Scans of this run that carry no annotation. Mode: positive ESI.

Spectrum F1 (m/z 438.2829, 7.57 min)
peak_list = {142.9389: 47, 177.1123: 48, 189.1638: 30, 227.1401: 26, 321.2438: 34, 382.3251: 26, 392.3330: 30, 397.1867: 45, 399.1868: 37, 399.3339: 24, 401.3091: 25, 418.3559: 28, 423.2102: 29, 423.3085: 28, 427.2997: 37, 427.7961: 70, 436.3516: 34, 438.2882: 999}

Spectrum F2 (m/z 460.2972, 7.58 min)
peak_list = {121.1007: 222, 188.1005: 218, 207.1060: 209, 276.1855: 191, 325.3198: 191, 326.3005: 244, 339.3354: 280, 413.3555: 191, 416.7819: 249, 423.3412: 191, 441.3220: 222, 443.3600: 213, 457.3241: 364, 457.3374: 333, 458.3207: 209, 458.3547: 533, 458.4219: 497, 460.2967: 999}

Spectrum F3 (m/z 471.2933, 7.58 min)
peak_list = {135.1164: 250, 140.8818: 191, 174.1292: 229, 185.1342: 229, 187.1028: 218, 195.1312: 282, 196.1250: 207, 227.1341: 255, 229.1543: 239, 237.0639: 197, 288.2011: 213, 387.1974: 266, 391.3432: 999, 392.3432: 308, 393.3508: 239, 433.3633: 191, 438.7881: 271, 448.1883: 197}

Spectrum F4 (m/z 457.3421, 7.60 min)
peak_list = {111.1116: 122, 147.1203: 141, 161.1165: 170, 263.1302: 119, 265.2426: 112, 293.2141: 112, 307.2212: 129, 337.8711: 151, 339.3214: 154, 366.6930: 183, 381.2606: 132, 395.3241: 164, 412.3335: 122, 427.3281: 119, 438.3591: 141, 450.4678: 119, 455.3264: 170, 457.3445: 999}

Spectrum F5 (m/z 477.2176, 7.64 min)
peak_list = {133.0837: 758, 147.9636: 792, 191.1455: 672, 204.0640: 862, 221.9449: 689, 223.1474: 689, 251.2312: 620, 285.2758: 689, 327.2361: 637, 409.2063: 534, 411.3026: 551, 424.2879: 637, 443.3560: 654, 465.2914: 999, 474.2944: 862, 474.7974: 792, 475.3092: 775, 475.3380: 792}

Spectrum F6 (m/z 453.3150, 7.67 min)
peak_list = {171.0780: 140, 181.0812: 140, 189.1586: 120, 193.1984: 105, 195.1203: 130, 207.1125: 98, 222.9187: 117, 240.1078: 130, 262.8974: 133, 384.1895: 105, 385.2086: 200, 387.3194: 101, 413.2509: 124, 420.3944: 120, 439.2674: 120, 451.2531: 111, 451.2959: 200, 453.3192: 999}

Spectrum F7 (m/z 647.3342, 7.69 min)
peak_list = {177.1202: 90, 193.0488: 61, 217.0558: 62, 243.1204: 53, 265.1040: 79, 288.2247: 56, 309.1318: 60, 345.1045: 56, 398.3679: 58, 399.8033: 63, 412.3202: 63, 527.3909: 184, 528.3995: 62, 529.4012: 62, 543.3862: 112, 644.3492: 52, 645.4271: 58, 647.3420: 999}

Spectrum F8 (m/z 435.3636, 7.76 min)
peak_list = {133.0866: 689, 141.1679: 428, 165.0686: 420, 183.1116: 361, 191.1814: 395, 198.2269: 470, 221.1392: 344, 239.1456: 999, 251.0957: 378, 267.2589: 344, 285.2769: 353, 286.2854: 445, 305.8268: 386, 329.3026: 336, 357.7378: 361, 433.1431: 344, 433.2270: 353, 433.3028: 403}

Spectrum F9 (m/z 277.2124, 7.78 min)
peak_list = {101.8832: 41, 115.9828: 235, 205.1176: 495, 210.9189: 357, 265.3135: 455, 277.2127: 999}

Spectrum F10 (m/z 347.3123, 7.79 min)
peak_list = {133.0831: 369, 151.0971: 999, 197.2222: 212, 203.1441: 212, 217.0561: 255, 263.2719: 179, 293.2136: 228, 293.2375: 109, 305.2355: 233, 307.2103: 168, 327.2976: 201}

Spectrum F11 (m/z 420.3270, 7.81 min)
peak_list = {127.1138: 112, 151.1451: 121, 161.0912: 130, 171.1398: 999, 172.1397: 118, 188.1337: 94, 226.9457: 180, 322.2406: 153, 328.7362: 115, 339.2828: 121, 340.2801: 109, 366.2090: 147, 392.3694: 68, 403.3074: 206, 403.3860: 156, 404.3154: 212, 418.2592: 130, 418.2999: 88}

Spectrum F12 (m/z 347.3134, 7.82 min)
peak_list = {78.1110: 450, 89.9972: 98, 151.0997: 920, 247.1286: 999, 254.2535: 705, 255.0570: 607, 272.0834: 529, 292.1482: 235, 306.2729: 744, 327.2863: 783}

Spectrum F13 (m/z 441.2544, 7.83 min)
peak_list = {95.0954: 564, 142.9352: 741, 147.1201: 645, 187.0077: 709, 187.0948: 532, 226.9424: 645, 261.7755: 613, 295.2278: 532, 313.2080: 773, 317.1407: 725, 378.2812: 613, 394.3743: 628, 395.4185: 999, 423.3015: 806, 438.3250: 532, 438.4459: 580, 439.2506: 725, 439.3006: 709}

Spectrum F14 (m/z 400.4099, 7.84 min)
peak_list = {77.8701: 144, 171.1402: 235, 223.1684: 140, 287.1819: 133, 296.0457: 144, 336.3065: 137, 352.3921: 160, 352.4161: 182, 356.2262: 152, 360.2079: 152, 364.4030: 198, 380.2969: 137, 381.3028: 133, 381.3922: 148, 382.4095: 539, 383.4123: 144, 398.8454: 216, 400.4148: 999}

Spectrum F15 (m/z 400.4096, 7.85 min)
peak_list = {109.1002: 71, 148.9846: 65, 150.1847: 103, 171.1371: 214, 253.2478: 62, 282.8571: 57, 283.2656: 64, 296.1104: 59, 333.1527: 86, 337.2923: 76, 350.8220: 74, 352.4033: 169, 378.7222: 65, 380.3889: 67, 382.4054: 157, 383.4000: 59, 398.4117: 65, 400.4149: 999}

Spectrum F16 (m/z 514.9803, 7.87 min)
peak_list = {217.1913: 101, 254.1424: 174, 293.7356: 136, 314.2836: 111, 315.8663: 136, 382.3455: 105, 388.2878: 108, 389.2964: 117, 421.2481: 120, 435.1768: 146, 447.9408: 146, 461.6844: 114, 469.1815: 159, 475.3189: 117, 485.3559: 108, 511.3775: 155, 513.3688: 114, 514.9863: 999}

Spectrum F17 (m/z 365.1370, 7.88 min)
peak_list = {154.0290: 42, 174.0955: 120, 181.1215: 82, 220.9294: 42, 226.9534: 67, 289.0911: 62, 337.2748: 67, 344.2555: 51, 363.2391: 67, 363.2648: 62, 365.1365: 999}

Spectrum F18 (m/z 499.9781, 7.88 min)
peak_list = {97.8597: 101, 125.0978: 112, 226.9756: 114, 238.2181: 91, 258.8952: 112, 294.9273: 97, 325.8736: 91, 340.2200: 126, 389.2924: 93, 438.2047: 93, 478.3177: 101, 482.3889: 86, 492.6515: 223, 492.9818: 192, 493.2921: 101, 497.9641: 95, 498.3405: 175, 499.9756: 999}

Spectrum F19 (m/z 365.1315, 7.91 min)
peak_list = {124.9421: 744, 150.9467: 607, 226.9488: 666, 227.9484: 529, 252.1634: 274, 305.1282: 901, 307.1375: 783, 322.9772: 783, 333.9425: 881, 335.1875: 607, 351.2892: 568, 360.4276: 568, 361.8044: 450, 362.6984: 920, 362.8348: 215, 363.1799: 666, 363.2616: 920, 363.3032: 999}

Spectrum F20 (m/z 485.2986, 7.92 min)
peak_list = {139.0806: 97, 142.9424: 110, 203.1527: 131, 245.1487: 115, 309.1845: 113, 313.2751: 105, 385.2501: 107, 394.8766: 94, 397.3365: 107, 433.8116: 142, 441.2511: 139, 467.3694: 139, 469.3407: 118, 470.3546: 105, 482.3042: 100, 483.3388: 129, 483.6514: 134, 485.3035: 999}

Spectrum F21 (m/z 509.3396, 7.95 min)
peak_list = {209.1620: 265, 211.1326: 247, 241.8686: 325, 243.7262: 265, 265.0636: 229, 296.2611: 283, 349.2804: 217, 371.2453: 319, 383.7703: 295, 442.3401: 223, 463.3484: 205, 468.3471: 217, 469.3744: 271, 474.7712: 223, 507.2928: 223, 507.3197: 289, 507.3480: 427, 509.3395: 999}

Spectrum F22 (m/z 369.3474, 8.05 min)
peak_list = {109.1023: 364, 119.0854: 295, 135.1130: 295, 145.1806: 172, 147.1151: 172, 161.1289: 188, 179.1765: 201, 190.1781: 184, 191.1813: 217, 208.1041: 180, 219.2165: 192, 247.2350: 201, 257.1205: 225, 257.2258: 209, 257.2481: 258, 317.9420: 217, 367.1482: 225, 369.3508: 999}

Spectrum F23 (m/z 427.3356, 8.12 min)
peak_list = {91.0557: 94, 145.0945: 71, 147.1250: 86, 153.1878: 85, 257.2262: 100, 297.9325: 73, 320.8557: 61, 339.6585: 67, 352.3118: 106, 352.7042: 86, 365.3448: 85, 372.7048: 83, 409.3485: 71, 411.3276: 63, 425.2239: 96, 425.3061: 161, 425.3414: 86, 427.3376: 999}

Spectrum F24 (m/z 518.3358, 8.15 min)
peak_list = {179.8701: 119, 188.9863: 117, 209.0797: 166, 209.1249: 92, 306.1334: 94, 313.2653: 98, 343.8308: 92, 389.7126: 119, 394.4180: 119, 476.4780: 102, 477.3255: 141, 483.3599: 139, 499.3239: 90, 507.3620: 94, 507.8771: 108, 515.3784: 133, 516.3523: 250, 518.3428: 999}

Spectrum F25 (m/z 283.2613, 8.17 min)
peak_list = {109.0962: 818, 164.1570: 654, 177.1655: 745, 181.1535: 708, 209.1881: 799, 248.2479: 999, 265.2617: 999, 265.7546: 236, 278.0014: 91, 281.2363: 818}

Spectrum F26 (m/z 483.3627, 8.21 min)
peak_list = {125.0978: 460, 214.0175: 793, 225.1144: 507, 239.1468: 254, 260.2902: 444, 397.2733: 460, 411.3034: 793, 414.2675: 349, 415.3052: 555, 426.2959: 254, 447.3513: 476, 452.3113: 793, 463.4095: 381, 464.4470: 317, 467.3425: 523, 474.5122: 396, 481.3060: 729, 481.3534: 999}

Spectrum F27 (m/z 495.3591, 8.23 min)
peak_list = {133.0860: 42, 223.1088: 49, 226.9401: 43, 286.2685: 47, 340.0580: 40, 362.9268: 37, 381.2933: 139, 401.4449: 42, 402.0154: 40, 413.3154: 42, 427.1915: 36, 445.3070: 44, 460.3803: 42, 492.3547: 36, 493.2843: 38, 493.3383: 63, 493.3801: 46, 495.3656: 999}

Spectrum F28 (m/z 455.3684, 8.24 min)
peak_list = {77.8947: 509, 125.0976: 999, 126.1013: 810, 129.9907: 886, 201.0022: 660, 313.2748: 999, 320.8696: 509, 321.9043: 452, 326.3044: 716, 336.1166: 603, 389.2565: 735, 393.8012: 433, 397.3163: 961, 405.3104: 641, 408.3413: 528, 452.3148: 641, 452.7763: 678, 452.8186: 980}

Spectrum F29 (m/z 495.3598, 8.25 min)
peak_list = {117.0655: 93, 158.9634: 95, 226.9509: 122, 279.2371: 84, 301.1977: 80, 336.3246: 101, 351.0683: 67, 381.3076: 76, 382.3059: 101, 383.1275: 93, 429.6632: 107, 441.7859: 91, 455.2953: 80, 460.6664: 80, 467.0061: 91, 474.7585: 99, 481.0849: 74, 495.3629: 999}

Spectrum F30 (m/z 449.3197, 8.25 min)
peak_list = {167.0614: 58, 233.8330: 78, 244.9272: 68, 316.2480: 39, 352.8158: 78, 378.9548: 85, 381.2831: 46, 382.2864: 87, 384.1956: 104, 385.3513: 65, 402.3347: 107, 422.0648: 92, 429.3868: 80, 432.8333: 65, 443.4902: 36, 447.3091: 73, 447.3421: 97, 449.3243: 999}

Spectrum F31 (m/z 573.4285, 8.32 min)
peak_list = {179.1735: 48, 263.1292: 39, 279.2033: 51, 323.0760: 45, 329.2296: 66, 337.1019: 43, 391.2216: 39, 409.2017: 36, 414.3065: 36, 431.2753: 48, 436.3843: 44, 460.3880: 57, 484.3550: 40, 505.3401: 42, 509.3209: 57, 562.9057: 37, 571.4932: 39, 573.4321: 999}

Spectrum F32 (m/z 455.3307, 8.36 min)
peak_list = {147.1220: 355, 149.0888: 266, 187.9664: 366, 250.2191: 136, 252.8770: 154, 261.2244: 213, 274.9361: 207, 324.2037: 160, 345.8105: 207, 385.2683: 207, 396.3717: 165, 404.9008: 101, 411.2452: 213, 438.3820: 177, 453.1818: 130, 453.3287: 674, 455.3289: 999}

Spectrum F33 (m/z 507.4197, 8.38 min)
peak_list = {133.0880: 378, 133.1087: 285, 174.1631: 293, 177.1121: 342, 221.1003: 342, 249.1185: 264, 260.8868: 293, 267.1542: 328, 269.2860: 278, 270.3256: 314, 283.1726: 264, 306.8886: 278, 325.0968: 321, 337.8514: 307, 437.2311: 999, 469.3566: 414, 505.3425: 321, 507.4247: 820}

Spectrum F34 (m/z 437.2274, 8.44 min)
peak_list = {133.0883: 58, 183.1115: 53, 198.9504: 61, 208.1156: 50, 247.1187: 57, 254.3070: 74, 267.2718: 71, 295.2003: 52, 303.6863: 76, 328.3135: 91, 382.3721: 61, 393.3273: 45, 419.3618: 68, 420.3981: 57, 421.3577: 68, 435.2549: 57, 435.3175: 61, 437.2309: 999}

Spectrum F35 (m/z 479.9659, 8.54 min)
peak_list = {209.0928: 172, 231.2015: 193, 301.1594: 180, 317.1508: 130, 353.2642: 134, 370.1952: 193, 398.3291: 130, 403.3010: 210, 419.3537: 134, 437.2289: 155, 450.9397: 139, 463.3397: 172, 466.3607: 155, 473.3150: 193, 477.3558: 172, 478.3072: 214, 478.3426: 201, 479.9701: 999}

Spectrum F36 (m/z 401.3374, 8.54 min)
peak_list = {96.0935: 190, 116.0426: 185, 130.0769: 185, 143.0849: 202, 147.1126: 138, 158.9834: 142, 189.1255: 159, 211.1441: 164, 230.1465: 164, 283.2722: 146, 311.9056: 233, 335.1391: 155, 363.7327: 241, 381.3527: 194, 383.3141: 336, 383.3414: 146, 399.3673: 202, 401.3363: 999}

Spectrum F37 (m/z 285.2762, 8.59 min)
peak_list = {97.1089: 999, 111.0779: 660, 111.1177: 839, 121.1030: 678, 122.0906: 678, 123.0403: 714, 125.0954: 910, 151.1523: 803, 187.1656: 696, 205.1888: 732, 206.2021: 749, 216.9241: 393, 219.2107: 625, 229.2057: 821, 232.1803: 963, 247.2297: 732, 283.1219: 517, 283.2659: 643}

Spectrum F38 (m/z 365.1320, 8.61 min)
peak_list = {105.0289: 35, 115.0499: 59, 152.9092: 46, 158.9608: 46, 189.2323: 46, 218.0892: 41, 226.9501: 72, 226.9871: 58, 231.8284: 45, 243.0990: 43, 285.2757: 64, 328.1655: 57, 331.7737: 68, 363.1971: 52, 363.2054: 41, 363.2194: 52, 363.2623: 41, 365.1362: 999}

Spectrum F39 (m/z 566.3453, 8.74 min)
peak_list = {158.9620: 86, 220.2753: 83, 226.9535: 175, 294.9254: 84, 308.9806: 83, 362.9393: 91, 407.2752: 100, 430.9163: 196, 498.8961: 96, 532.2611: 89, 532.3541: 999, 532.7380: 88, 532.8589: 263, 533.3492: 205, 533.8571: 160, 543.3384: 136, 550.2870: 108, 564.6902: 88}

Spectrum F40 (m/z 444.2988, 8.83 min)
peak_list = {187.1326: 85, 190.9528: 149, 191.1041: 74, 243.0306: 115, 264.0567: 97, 291.3111: 92, 299.9241: 101, 304.9012: 122, 308.9075: 81, 310.9117: 110, 362.9284: 88, 374.2270: 77, 401.3289: 90, 425.3419: 74, 433.8065: 79, 441.3253: 72, 442.4384: 83, 444.3027: 999}

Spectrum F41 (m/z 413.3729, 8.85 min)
peak_list = {131.0889: 272, 133.1019: 235, 135.1186: 226, 159.1188: 212, 177.1337: 216, 205.1628: 253, 205.1970: 216, 206.1703: 262, 219.1662: 226, 220.1809: 230, 255.2150: 235, 267.2031: 235, 301.1420: 212, 327.6963: 216, 332.0562: 258, 395.3706: 999, 396.3581: 294, 411.4717: 221}

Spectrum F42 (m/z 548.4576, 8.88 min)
peak_list = {148.0773: 197, 149.1279: 84, 256.2242: 132, 298.3474: 156, 299.3452: 132, 318.2647: 169, 382.7414: 201, 421.0549: 173, 477.3547: 108, 481.2633: 124, 487.3340: 100, 526.6835: 213, 530.1515: 120, 530.8483: 152, 545.3543: 96, 545.3868: 120, 546.4518: 116, 548.4637: 999}

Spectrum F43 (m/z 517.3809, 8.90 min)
peak_list = {132.0800: 226, 165.1607: 265, 226.9574: 304, 226.9963: 320, 261.1447: 359, 297.9940: 359, 320.8839: 219, 356.8387: 250, 361.2814: 343, 375.2793: 343, 379.2495: 312, 446.3325: 336, 449.3483: 281, 450.3318: 258, 492.6569: 320, 514.4239: 211, 515.3660: 234, 517.3804: 999}

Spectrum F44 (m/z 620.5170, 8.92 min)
peak_list = {194.8454: 233, 200.9715: 246, 226.9517: 266, 268.9768: 286, 275.1518: 293, 307.1548: 340, 352.2372: 293, 352.7940: 260, 352.8912: 253, 358.3635: 293, 570.1589: 293, 592.9178: 286, 616.3592: 326, 617.4308: 506, 617.4935: 333, 618.4156: 493, 618.4660: 266, 620.5142: 999}

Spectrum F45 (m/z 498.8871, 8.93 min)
peak_list = {108.1400: 84, 158.9712: 130, 169.1960: 123, 200.1400: 143, 209.8654: 243, 226.9520: 999, 227.9512: 133, 228.8536: 81, 294.9340: 133, 296.9851: 114, 320.8665: 65, 360.3254: 140, 362.9302: 234, 365.1395: 140, 429.4371: 126, 455.3514: 104, 456.3380: 88, 497.3575: 182}

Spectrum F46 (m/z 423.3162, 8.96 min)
peak_list = {147.1131: 811, 148.9267: 792, 149.1357: 622, 216.9216: 434, 226.9486: 999, 301.0671: 603, 333.2082: 358, 350.3163: 773, 399.0885: 565, 404.9708: 245, 406.3136: 811, 418.3042: 961, 421.2810: 603, 421.3260: 641}

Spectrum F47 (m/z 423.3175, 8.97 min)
peak_list = {226.9541: 145, 261.2087: 99, 284.9194: 126, 289.1343: 156, 343.1992: 126, 392.7430: 145, 410.7415: 156, 413.7440: 183, 421.2511: 153, 421.3777: 84, 421.4063: 130, 423.3234: 999}

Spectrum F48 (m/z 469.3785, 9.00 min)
peak_list = {226.9540: 770, 227.9505: 999, 264.9274: 853, 265.9521: 895, 276.8704: 520, 360.3253: 562, 389.0674: 978, 393.8994: 603, 417.8102: 811, 427.2791: 811, 449.2673: 708, 451.3453: 624, 456.8632: 957, 466.8076: 770, 467.2808: 645, 467.3367: 624}

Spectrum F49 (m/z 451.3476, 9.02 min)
peak_list = {190.9775: 222, 235.1280: 210, 236.1362: 290, 259.0323: 228, 261.0290: 253, 353.8293: 191, 381.2827: 148, 381.3099: 210, 382.2939: 185, 388.2593: 173, 413.2664: 148, 431.3642: 247, 437.3956: 327, 446.4959: 166, 448.3652: 62, 449.2868: 259, 449.3814: 216, 451.3464: 999}

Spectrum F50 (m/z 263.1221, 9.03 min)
peak_list = {105.8566: 361, 131.0753: 110, 173.9532: 296, 177.1228: 245, 199.8749: 245, 222.1820: 238, 240.1968: 238, 241.0396: 206, 261.0221: 342, 261.1139: 470, 261.1224: 999, 261.1636: 367}

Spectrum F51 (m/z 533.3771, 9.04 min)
peak_list = {97.0991: 99, 147.1200: 59, 163.1157: 72, 281.9877: 76, 323.2055: 53, 375.7113: 87, 397.2331: 51, 463.3317: 68, 483.7824: 70, 495.3465: 47, 496.3127: 95, 512.0161: 97, 523.9382: 66, 530.3494: 78, 531.3580: 66, 531.7850: 99, 531.8585: 85, 533.3823: 999}

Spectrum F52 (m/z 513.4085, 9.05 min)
peak_list = {93.0664: 230, 141.1632: 225, 162.9302: 230, 177.1231: 230, 197.1159: 258, 211.7637: 225, 242.9290: 208, 266.3356: 286, 408.8202: 196, 435.1720: 281, 444.2997: 236, 459.0233: 219, 469.1550: 225, 509.0974: 208, 510.3421: 202, 510.8591: 219, 510.8677: 208, 513.4071: 999}

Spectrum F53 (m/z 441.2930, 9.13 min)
peak_list = {158.9039: 465, 158.9240: 159, 228.0570: 511, 238.9135: 204, 260.8917: 443, 298.6930: 386, 308.8916: 352, 329.2388: 999, 338.8237: 625, 357.9915: 545, 361.9376: 341, 376.2144: 352, 390.7202: 363, 404.1909: 409, 438.8018: 568, 439.3310: 431, 439.7112: 227}

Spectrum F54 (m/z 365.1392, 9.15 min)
peak_list = {158.9240: 93, 158.9668: 101, 182.2353: 44, 193.1631: 45, 226.9516: 210, 227.9458: 73, 249.9343: 45, 260.2299: 70, 287.7634: 76, 294.9417: 54, 297.3701: 42, 306.7545: 61, 322.0306: 54, 333.1943: 48, 339.0765: 48, 342.7624: 41, 359.3636: 60, 365.1394: 999}

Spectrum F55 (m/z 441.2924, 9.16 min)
peak_list = {77.9704: 552, 145.1905: 641, 267.2691: 403, 306.1894: 313, 353.3888: 611, 359.0233: 492, 367.0018: 507, 372.1634: 477, 436.8268: 119, 437.0390: 313, 439.2345: 626, 439.3154: 417, 439.3501: 999}

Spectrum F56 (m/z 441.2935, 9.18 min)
peak_list = {95.9495: 53, 158.9638: 224, 213.0143: 147, 226.9507: 294, 236.1401: 122, 277.2922: 175, 306.9026: 179, 315.1560: 151, 349.8546: 130, 369.7026: 188, 401.2625: 82, 438.1758: 69, 439.3307: 188, 441.2988: 999}

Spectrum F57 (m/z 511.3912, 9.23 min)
peak_list = {109.1044: 121, 201.9939: 98, 265.3231: 91, 298.3410: 88, 321.8614: 103, 331.8863: 131, 337.3693: 116, 346.1742: 118, 367.2870: 83, 409.2266: 70, 441.3065: 131, 442.2872: 143, 470.3843: 96, 505.0770: 101, 509.0928: 83, 509.3904: 88, 509.8475: 154, 511.3981: 999}

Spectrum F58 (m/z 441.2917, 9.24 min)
peak_list = {88.9146: 114, 192.1457: 154, 265.1578: 163, 329.2483: 136, 330.9985: 145, 403.8372: 141, 431.1125: 132, 431.2861: 216, 438.2206: 97, 438.2914: 185, 438.5164: 150, 439.3212: 145, 439.4881: 176, 441.2982: 999}

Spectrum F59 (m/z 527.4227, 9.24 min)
peak_list = {178.1230: 245, 236.1365: 245, 253.8882: 335, 275.1716: 347, 278.9279: 221, 320.8731: 215, 321.8650: 209, 325.0221: 203, 362.9288: 257, 369.7820: 215, 388.8482: 221, 392.2466: 257, 417.3391: 251, 466.5503: 263, 484.3077: 317, 524.5989: 221, 525.3396: 293, 525.4130: 999}

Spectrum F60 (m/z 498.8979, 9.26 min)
peak_list = {158.9732: 143, 175.0047: 125, 187.2387: 131, 223.0668: 107, 226.9501: 999, 227.2809: 72, 227.9565: 137, 228.9613: 98, 294.9434: 140, 320.8441: 92, 362.9218: 170, 363.9337: 89, 388.8515: 95, 430.9011: 116, 432.3152: 122, 455.3117: 131, 497.3273: 227, 497.3681: 131}

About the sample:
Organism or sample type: Homo sapiens
MS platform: maXis
Run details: extract: ethanol-water (1:1); clinical group: healthy; method: electrospray ionization (positive), C18 reverse phase, maXis Impact; material: skin swab
Study: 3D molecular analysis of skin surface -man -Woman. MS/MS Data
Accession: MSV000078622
